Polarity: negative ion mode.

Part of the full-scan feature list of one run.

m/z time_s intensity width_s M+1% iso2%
137.007 26 4.1e1 7 - -
137.011 29 5.2e1 6 - -
137.009 41 4.4e1 16 - -
616.902 43 2.0e2 3 - -
532.875 43 1.7e2 3 - -
615.898 43 1.7e2 3 - -
504.912 43 1.6e2 3 - -
633.874 43 1.1e2 3 - -
974.819 43 6.9e1 3 - -
958.834 43 4.9e1 3 75 -
272.956 43 9.1e2 4 - -
500.917 43 6.1e2 3 - -
502.917 43 4.7e2 3 - -
516.896 43 4.4e2 3 51 56
402.916 43 4.1e2 4 36 34
501.920 43 3.9e2 3 - -
386.939 43 3.7e2 4 - -
114.987 43 3.5e2 6 - -
273.961 43 3.5e2 4 - -
274.959 43 3.5e2 5 25 -
174.955 43 2.8e2 5 - -
630.877 43 2.4e2 3 63 -
614.899 43 2.0e2 3 - -
387.938 43 1.6e2 4 - -
744.858 43 1.5e2 3 76 99
730.876 43 1.4e2 4 64 60
646.855 43 1.3e2 3 - -
729.876 43 1.2e2 3 - -
418.893 43 1.1e2 4 - -
760.830 43 1.1e2 3 67 92
519.888 43 1.0e2 3 - -
130.974 43 9.6e1 4 - -
304.914 43 9.0e1 5 - -
858.835 43 8.5e1 3 - -
116.987 43 7.7e1 5 - -
115.989 43 7.3e1 4 - -
988.796 43 6.2e1 2 - -
647.849 43 6.1e1 3 - -
843.871 43 6.1e1 3 - -
763.819 43 5.9e1 3 - -
428.921 43 5.5e1 2 - -
420.893 43 3.4e1 3 - -
288.937 44 5.0e2 5 26 22
862.825 44 7.0e1 4 - -
976.801 44 4.9e1 4 - -
146.960 44 4.7e1 5 - -
649.828 44 3.6e1 3 - -
102.986 44 3.3e1 4 - -
158.975 46 7.8e2 7 21 19
245.062 46 3.1e2 2 - -
410.861 46 4.4e2 2 - -
328.902 46 1.8e2 2 - -
800.649 47 6.3e2 3 - -
716.686 47 6.3e2 3 - -
212.922 47 4.5e2 4 - -
802.653 47 4.4e2 3 - -
884.612 47 4.3e2 3 - -
718.687 47 3.7e2 3 - -
968.572 47 3.4e2 3 - -
466.804 47 3.2e2 3 - -
1136.502 47 2.2e2 2 - -
215.044 47 2.1e2 3 - -
1390.395 47 2.1e2 2 - -
1220.457 47 1.8e2 2 55 -
1304.419 47 1.7e2 2 - -
382.965 47 1.5e2 3 - -
1349.424 47 9.9e1 3 - -
532.791 47 8.4e1 3 - -
1053.529 47 8.2e1 3 - -
145.932 47 4.9e1 4 - -
296.880 47 1.4e3 3 - -
380.842 47 1.1e3 3 8 33
548.765 47 9.1e2 3 - -
464.803 47 8.3e2 3 - -
632.725 47 6.8e2 3 - -
550.765 47 4.1e2 3 - -
634.727 47 3.8e2 3 - -
298.882 47 3.5e2 3 - -
112.986 47 1.5e2 3 - -
804.651 47 1.4e2 4 - -
1223.464 47 1.1e2 3 - -
128.957 48 2.6e3 3 - -
806.605 48 7.7e2 2 - -
130.958 48 2.8e2 3 - -
978.547 48 1.8e2 2 - -
790.634 48 9.7e1 2 - -
129.963 48 7.4e1 3 - -
928.758 48 7.0e1 2 - -
1288.448 48 5.1e1 3 - -
470.764 48 5.1e2 2 - -
554.724 48 4.1e2 2 - -
814.567 48 2.1e2 3 - -
424.989 48 1.6e2 3 - -
898.527 48 1.6e2 2 - -
646.648 48 1.4e2 2 - -
508.951 48 1.2e2 3 - -
1292.452 48 4.7e1 3 - -
257.066 49 4.5e2 2 - -
131.081 49 3.1e2 5 - -
988.468 49 7.4e1 3 - -
